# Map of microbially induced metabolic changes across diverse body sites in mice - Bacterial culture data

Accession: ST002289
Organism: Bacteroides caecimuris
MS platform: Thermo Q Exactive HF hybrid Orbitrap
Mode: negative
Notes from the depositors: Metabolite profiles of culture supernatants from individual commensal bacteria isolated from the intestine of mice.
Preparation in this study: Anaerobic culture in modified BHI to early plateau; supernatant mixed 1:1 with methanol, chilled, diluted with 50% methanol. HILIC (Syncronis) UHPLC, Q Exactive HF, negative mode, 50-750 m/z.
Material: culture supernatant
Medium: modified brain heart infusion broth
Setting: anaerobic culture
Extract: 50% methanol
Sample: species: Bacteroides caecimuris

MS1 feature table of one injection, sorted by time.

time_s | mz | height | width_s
348 | 314.171 | 6.5e4 | 5
348 | 459.317 | 3.0e4 | 3
348 | 261.108 | 2.5e4 | 7
348 | 411.233 | 2.3e4 | 5
348 | 329.079 | 2.3e4 | 5
348 | 265.131 | 2.2e4 | 5
348 | 273.108 | 1.8e4 | 5
348 | 372.114 | 1.8e4 | 16
348 | 365.129 | 1.6e4 | 5
348 | 331.079 | 1.3e4 | 5
348 | 230.152 | 1.2e4 | 4
349 | 261.126 | 1.1e5 | 5
350 | 359.084 | 5.4e4 | 5
350 | 438.111 | 3.7e4 | 6
350 | 369.176 | 2.5e4 | 5
351 | 425.239 | 6.9e4 | 5
351 | 217.082 | 5.2e4 | 5
351 | 376.150 | 3.0e4 | 4
351 | 137.986 | 1.3e4 | 7
352 | 136.862 | 8.5e4 | 33
352 | 392.142 | 6.0e4 | 4
352 | 498.201 | 3.7e4 | 5
352 | 163.060 | 3.3e4 | 109
352 | 150.041 | 2.7e4 | 5
352 | 438.147 | 2.2e4 | 5
352 | 404.144 | 2.0e4 | 4
352 | 158.045 | 1.5e4 | 8
352 | 262.038 | 1.5e4 | 5
352 | 460.129 | 1.3e4 | 4
352 | 270.108 | 1.3e5 | 5
352 | 266.088 | 8.2e4 | 4
352 | 189.051 | 4.0e4 | 5
352 | 227.077 | 2.9e4 | 5
352 | 364.126 | 2.1e4 | 5
352 | 316.096 | 1.8e4 | 5
353 | 257.113 | 1.0e5 | 6
353 | 396.137 | 3.3e4 | 5
353 | 136.861 | 2.6e4 | 32
353 | 350.132 | 2.2e4 | 5
353 | 187.072 | 1.6e4 | 7
354 | 154.996 | 9.9e4 | 30
354 | 232.938 | 3.9e4 | 20
354 | 360.122 | 1.5e4 | 5
355 | 127.001 | 2.0e4 | 14
355 | 178.920 | 1.4e4 | 17
355 | 101.980 | 1.3e4 | 30
355 | 356.145 | 7.7e4 | 4
355 | 145.941 | 2.2e4 | 26
355 | 144.959 | 2.0e4 | 26
355 | 296.064 | 1.3e4 | 30
356 | 136.909 | 3.4e4 | 24
356 | 189.931 | 3.3e4 | 31
356 | 185.949 | 2.5e4 | 26
356 | 240.910 | 1.8e4 | 35
356 | 256.935 | 1.4e4 | 26
357 | 612.286 | 7.9e4 | 4
357 | 199.021 | 1.9e4 | 25
357 | 439.218 | 1.8e4 | 5
357 | 338.857 | 1.6e4 | 24
358 | 295.140 | 8.6e4 | 5
358 | 334.151 | 4.7e4 | 6
358 | 471.259 | 4.2e4 | 5
358 | 339.166 | 2.4e4 | 7
358 | 215.066 | 2.4e4 | 6
358 | 337.150 | 2.1e4 | 6
358 | 342.129 | 2.1e4 | 5
358 | 285.111 | 1.9e4 | 6
358 | 269.130 | 1.3e4 | 3
359 | 516.181 | 3.1e4 | 6
360 | 180.899 | 7.3e4 | 23
360 | 129.019 | 6.7e4 | 5
360 | 173.008 | 4.7e4 | 5
360 | 85.029 | 2.3e4 | 5
360 | 362.134 | 1.6e4 | 5
361 | 338.108 | 1.1e5 | 10
361 | 228.062 | 4.8e4 | 5
361 | 289.068 | 4.2e4 | 11
361 | 463.179 | 2.8e4 | 4
361 | 186.113 | 2.1e4 | 9
361 | 243.097 | 1.5e4 | 7
361 | 242.077 | 1.5e4 | 6
361 | 439.291 | 1.4e4 | 12
361 | 327.129 | 9.1e4 | 5
361 | 235.925 | 5.7e4 | 87
361 | 229.118 | 5.0e4 | 6
361 | 225.061 | 4.4e4 | 8
361 | 231.043 | 4.0e4 | 5
361 | 341.107 | 2.9e4 | 10
361 | 129.016 | 2.5e4 | 17
361 | 465.158 | 1.9e4 | 5
361 | 353.016 | 1.8e4 | 11
361 | 192.932 | 1.8e4 | 29
362 | 336.857 | 3.8e4 | 21
362 | 182.896 | 2.2e4 | 23
362 | 112.963 | 1.5e4 | 31
363 | 425.275 | 8.8e4 | 5
363 | 277.154 | 5.4e4 | 8
363 | 430.028 | 3.2e4 | 26
363 | 253.082 | 2.1e4 | 13
363 | 104.035 | 1.8e4 | 7
363 | 360.122 | 1.7e4 | 5
363 | 404.144 | 1.5e4 | 4
364 | 343.123 | 6.4e4 | 11
364 | 113.007 | 1.6e4 | 18
364 | 339.111 | 1.4e4 | 8
364 | 100.953 | 1.3e4 | 24
364 | 355.161 | 5.2e4 | 5
364 | 314.207 | 4.4e4 | 5
364 | 553.121 | 3.2e4 | 4
365 | 491.153 | 6.1e4 | 4
365 | 191.931 | 4.7e4 | 29
365 | 543.166 | 2.6e4 | 5
365 | 559.140 | 1.8e4 | 6
365 | 454.194 | 1.5e4 | 4
365 | 259.056 | 1.4e4 | 7
366 | 144.943 | 6.3e4 | 26
366 | 481.238 | 2.0e4 | 4
367 | 311.100 | 4.6e4 | 4
367 | 327.063 | 3.4e4 | 4
367 | 378.126 | 2.9e4 | 4
367 | 396.212 | 2.4e4 | 4
367 | 112.963 | 2.1e4 | 7
367 | 383.058 | 1.7e4 | 10
367 | 468.244 | 1.5e4 | 4
367 | 339.152 | 1.3e4 | 4
367 | 379.087 | 1.3e4 | 4
367 | 369.176 | 5.2e4 | 4
367 | 367.084 | 2.7e4 | 13
367 | 201.037 | 2.1e4 | 19
368 | 388.117 | 1.1e5 | 4
368 | 147.938 | 2.4e4 | 27
368 | 172.985 | 1.9e4 | 13
368 | 362.134 | 1.4e4 | 4
368 | 410.098 | 1.3e4 | 4
369 | 503.285 | 2.8e4 | 7
369 | 274.888 | 2.4e4 | 13
369 | 426.836 | 1.5e4 | 13
369 | 118.930 | 1.3e4 | 15
370 | 188.932 | 9.7e4 | 29
370 | 229.045 | 4.3e4 | 5
370 | 414.064 | 3.5e4 | 14
370 | 242.077 | 3.1e4 | 8
370 | 293.149 | 2.8e4 | 4
370 | 306.093 | 2.6e4 | 17
371 | 459.153 | 5.6e4 | 4
371 | 150.055 | 4.3e4 | 13
371 | 228.062 | 2.2e4 | 6
371 | 123.911 | 2.2e4 | 10
371 | 391.172 | 2.0e4 | 3
371 | 247.111 | 1.8e4 | 5
372 | 306.156 | 1.2e5 | 4
372 | 283.126 | 6.7e4 | 3
372 | 352.161 | 2.2e4 | 4
372 | 481.135 | 1.5e4 | 4
372 | 358.179 | 5.5e4 | 21
372 | 112.963 | 5.4e4 | 3
372 | 394.194 | 5.4e4 | 10
372 | 366.044 | 5.3e4 | 5
372 | 113.008 | 5.1e4 | 2
372 | 328.088 | 4.6e4 | 3
372 | 434.031 | 3.8e4 | 5
372 | 363.113 | 2.9e4 | 6
372 | 502.018 | 2.4e4 | 4
372 | 273.071 | 2.0e4 | 6
372 | 408.210 | 1.9e4 | 17
372 | 283.080 | 1.8e4 | 3
372 | 342.129 | 1.7e4 | 5
372 | 351.113 | 1.6e4 | 4
373 | 418.057 | 1.0e5 | 5
373 | 261.126 | 7.0e4 | 4
373 | 253.043 | 5.7e4 | 5
373 | 486.044 | 3.8e4 | 6
373 | 396.137 | 2.9e4 | 5
373 | 395.892 | 1.5e4 | 4
373 | 321.030 | 1.5e4 | 5
373 | 431.100 | 1.4e4 | 6
373 | 329.114 | 1.3e4 | 5
374 | 113.007 | 8.7e4 | 3
374 | 283.119 | 4.0e4 | 4
374 | 267.091 | 2.7e4 | 5
374 | 112.975 | 1.4e4 | 11
375 | 112.963 | 1.1e5 | 3
375 | 342.875 | 6.0e4 | 33
375 | 554.031 | 2.0e4 | 7
375 | 462.181 | 1.9e4 | 12
376 | 292.102 | 1.9e4 | 7
376 | 179.883 | 1.7e4 | 26
376 | 243.061 | 1.6e4 | 5
376 | 112.976 | 1.5e4 | 7
376 | 123.911 | 3.6e4 | 3
376 | 129.975 | 3.0e4 | 31
376 | 295.111 | 2.3e4 | 5
377 | 121.913 | 9.2e4 | 12
377 | 263.139 | 1.7e4 | 4
377 | 165.902 | 1.3e4 | 11
378 | 378.126 | 7.9e4 | 4
378 | 446.114 | 6.0e4 | 4
378 | 424.132 | 4.4e4 | 4
378 | 514.101 | 2.6e4 | 3
378 | 290.970 | 1.6e4 | 16
378 | 151.996 | 3.2e4 | 31
378 | 314.134 | 3.2e4 | 4
378 | 123.911 | 3.1e4 | 4
378 | 462.087 | 1.5e4 | 4
378 | 358.957 | 1.5e4 | 11
378 | 464.876 | 1.3e4 | 23
378 | 582.088 | 1.3e4 | 4
380 | 112.978 | 3.0e4 | 6
380 | 112.975 | 2.2e4 | 4
381 | 292.985 | 5.5e4 | 25
381 | 112.978 | 3.4e4 | 2
381 | 112.995 | 3.1e4 | 2
381 | 395.892 | 3.0e4 | 20
381 | 112.992 | 2.8e4 | 3
381 | 235.119 | 2.4e4 | 5
381 | 423.944 | 1.6e4 | 8
381 | 734.824 | 1.6e4 | 14
381 | 494.152 | 1.3e4 | 18
381 | 194.891 | 1.3e4 | 15
382 | 328.902 | 3.1e4 | 27
382 | 331.001 | 2.0e4 | 10
382 | 491.931 | 1.9e4 | 11
382 | 725.873 | 1.7e4 | 8
382 | 666.837 | 3.0e4 | 11
382 | 355.957 | 2.7e4 | 20
382 | 152.977 | 1.6e4 | 26
382 | 100.933 | 1.5e4 | 19
382 | 219.983 | 1.4e4 | 29
383 | 279.108 | 9.5e4 | 5
383 | 402.905 | 6.1e4 | 20
383 | 538.879 | 5.0e4 | 12
383 | 182.976 | 4.2e4 | 21
383 | 224.998 | 4.1e4 | 28
383 | 422.936 | 3.5e4 | 7
383 | 396.889 | 3.4e4 | 23
383 | 706.850 | 2.7e4 | 9
383 | 324.906 | 2.6e4 | 26
383 | 367.905 | 2.2e4 | 24
383 | 496.947 | 2.1e4 | 12
383 | 741.846 | 2.0e4 | 10
383 | 423.944 | 1.9e4 | 9
383 | 732.856 | 1.8e4 | 9
383 | 564.934 | 1.6e4 | 9
383 | 424.935 | 1.6e4 | 5
383 | 220.964 | 1.3e4 | 13
383 | 330.897 | 1.3e4 | 25
383 | 622.888 | 1.3e4 | 6
383 | 724.869 | 1.1e5 | 9
383 | 84.990 | 9.3e4 | 25
383 | 530.863 | 7.9e4 | 21
383 | 598.850 | 6.0e4 | 16
383 | 401.911 | 5.7e4 | 20
383 | 489.269 | 4.6e4 | 7
383 | 606.867 | 3.1e4 | 13
383 | 556.046 | 2.2e4 | 6
383 | 234.100 | 1.8e4 | 5
383 | 690.876 | 1.7e4 | 10
383 | 580.907 | 1.5e4 | 7
384 | 360.972 | 4.4e4 | 21
384 | 392.893 | 3.6e4 | 17
384 | 698.862 | 2.6e4 | 7
384 | 602.052 | 1.8e4 | 21
384 | 594.840 | 1.7e4 | 17
385 | 740.843 | 1.1e5 | 11
385 | 664.869 | 2.7e4 | 9
385 | 622.841 | 2.1e4 | 18
385 | 714.836 | 1.3e4 | 14
385 | 250.963 | 1.0e5 | 19
385 | 470.892 | 6.0e4 | 18
385 | 537.885 | 5.6e4 | 16
385 | 605.872 | 4.5e4 | 15
385 | 369.176 | 4.1e4 | 6
385 | 488.059 | 3.1e4 | 24
385 | 402.911 | 2.3e4 | 17
385 | 249.033 | 2.2e4 | 6
385 | 557.256 | 2.0e4 | 6
385 | 551.281 | 1.8e4 | 6
385 | 437.163 | 1.5e4 | 6
385 | 317.052 | 1.4e4 | 6
385 | 259.918 | 1.4e4 | 35
385 | 512.920 | 1.3e4 | 14
385 | 354.129 | 1.3e4 | 10
385 | 748.830 | 1.3e4 | 10
386 | 318.736 | 5.1e4 | 27
386 | 112.975 | 3.0e4 | 9
386 | 112.977 | 2.8e4 | 6
386 | 682.811 | 2.2e4 | 19
386 | 542.244 | 2.0e4 | 4
386 | 248.887 | 1.8e4 | 4
386 | 316.842 | 1.3e4 | 14
386 | 398.884 | 1.3e4 | 23
386 | 688.830 | 9.0e4 | 18
386 | 266.931 | 6.7e4 | 21
386 | 469.898 | 6.5e4 | 18
386 | 466.077 | 6.4e4 | 27
386 | 159.869 | 3.3e4 | 3
386 | 248.886 | 3.0e4 | 9
386 | 428.959 | 2.7e4 | 16
386 | 348.118 | 1.5e4 | 4
386 | 396.893 | 1.5e4 | 14
386 | 391.207 | 1.4e4 | 7
386 | 630.875 | 1.4e4 | 5
386 | 690.828 | 1.4e4 | 14
387 | 334.918 | 8.0e4 | 21
387 | 180.875 | 6.4e4 | 31
387 | 112.977 | 3.2e4 | 5
387 | 112.975 | 2.7e4 | 4
387 | 229.118 | 1.5e4 | 5
388 | 489.215 | 3.5e4 | 10
388 | 112.995 | 3.0e4 | 12
388 | 287.970 | 2.8e4 | 25
388 | 534.064 | 2.7e4 | 25
388 | 334.924 | 2.4e4 | 20
388 | 578.866 | 1.6e4 | 19
388 | 146.908 | 1.5e4 | 30
388 | 112.993 | 3.0e4 | 11
389 | 620.843 | 1.2e5 | 18
389 | 102.948 | 8.9e4 | 3
389 | 358.175 | 4.7e4 | 5
389 | 123.911 | 3.0e4 | 6
389 | 306.156 | 2.1e4 | 6
389 | 426.163 | 2.1e4 | 5
390 | 568.829 | 3.9e4 | 16
390 | 182.873 | 3.0e4 | 31
390 | 550.038 | 1.8e4 | 10
390 | 352.161 | 1.4e4 | 4
390 | 159.869 | 4.9e4 | 4
390 | 94.980 | 4.5e4 | 5
390 | 614.824 | 3.3e4 | 21
390 | 636.816 | 3.3e4 | 18
390 | 112.977 | 2.7e4 | 4
390 | 299.918 | 2.6e4 | 33
390 | 327.905 | 2.1e4 | 26
390 | 112.665 | 1.8e4 | 18
390 | 162.967 | 1.8e4 | 4
390 | 113.307 | 1.7e4 | 8
390 | 557.202 | 1.6e4 | 11
391 | 410.863 | 1.2e5 | 27
391 | 333.924 | 5.8e4 | 20
391 | 365.056 | 5.6e4 | 5
391 | 546.837 | 4.2e4 | 21
391 | 433.043 | 4.0e4 | 4
391 | 501.030 | 3.1e4 | 4
391 | 129.962 | 2.9e4 | 17
391 | 704.804 | 2.7e4 | 16
391 | 352.085 | 2.4e4 | 21
391 | 256.919 | 2.3e4 | 31
391 | 381.030 | 1.6e4 | 4
391 | 368.178 | 1.5e4 | 9
391 | 517.004 | 1.5e4 | 4
391 | 449.017 | 1.3e4 | 6
391 | 121.913 | 8.2e4 | 13
391 | 478.850 | 5.5e4 | 25
391 | 192.928 | 3.8e4 | 6
391 | 500.842 | 3.2e4 | 13
391 | 300.191 | 3.1e4 | 8
391 | 112.975 | 3.0e4 | 6
391 | 185.056 | 2.3e4 | 5
391 | 198.944 | 1.8e4 | 22
391 | 308.959 | 1.3e4 | 13
391 | 319.051 | 1.3e4 | 6
391 | 569.017 | 1.3e4 | 4
392 | 279.134 | 2.9e4 | 4
392 | 399.094 | 2.0e4 | 32
393 | 123.911 | 3.3e4 | 8
393 | 364.868 | 1.4e4 | 13
394 | 112.977 | 2.8e4 | 5
394 | 112.993 | 2.7e4 | 4
394 | 385.097 | 2.4e4 | 6
395 | 355.161 | 2.5e4 | 5
395 | 562.811 | 1.4e4 | 13
395 | 426.836 | 1.4e4 | 13
395 | 112.963 | 1.2e5 | 5
395 | 102.948 | 9.9e4 | 6
395 | 112.995 | 2.6e4 | 5
395 | 432.855 | 2.5e4 | 15
395 | 424.186 | 1.6e4 | 6
396 | 280.907 | 1.0e5 | 15
396 | 281.110 | 9.7e4 | 4
396 | 179.055 | 4.6e4 | 7
396 | 620.306 | 3.9e4 | 8
396 | 349.097 | 3.5e4 | 4
396 | 420.072 | 3.4e4 | 21
396 | 112.978 | 2.5e4 | 4
396 | 256.093 | 2.4e4 | 6
396 | 417.085 | 1.9e4 | 4
396 | 282.905 | 1.7e4 | 13
396 | 266.937 | 1.6e4 | 21
396 | 397.244 | 1.4e4 | 9
396 | 180.927 | 1.3e4 | 3
397 | 84.990 | 8.5e4 | 4
397 | 192.928 | 4.0e4 | 3
397 | 268.176 | 3.2e4 | 6
397 | 389.145 | 1.3e4 | 3
397 | 130.957 | 1.0e5 | 31
397 | 102.948 | 9.2e4 | 3
398 | 159.869 | 8.1e4 | 8
398 | 442.892 | 4.0e4 | 19
398 | 226.801 | 3.1e4 | 13
398 | 112.977 | 2.8e4 | 4
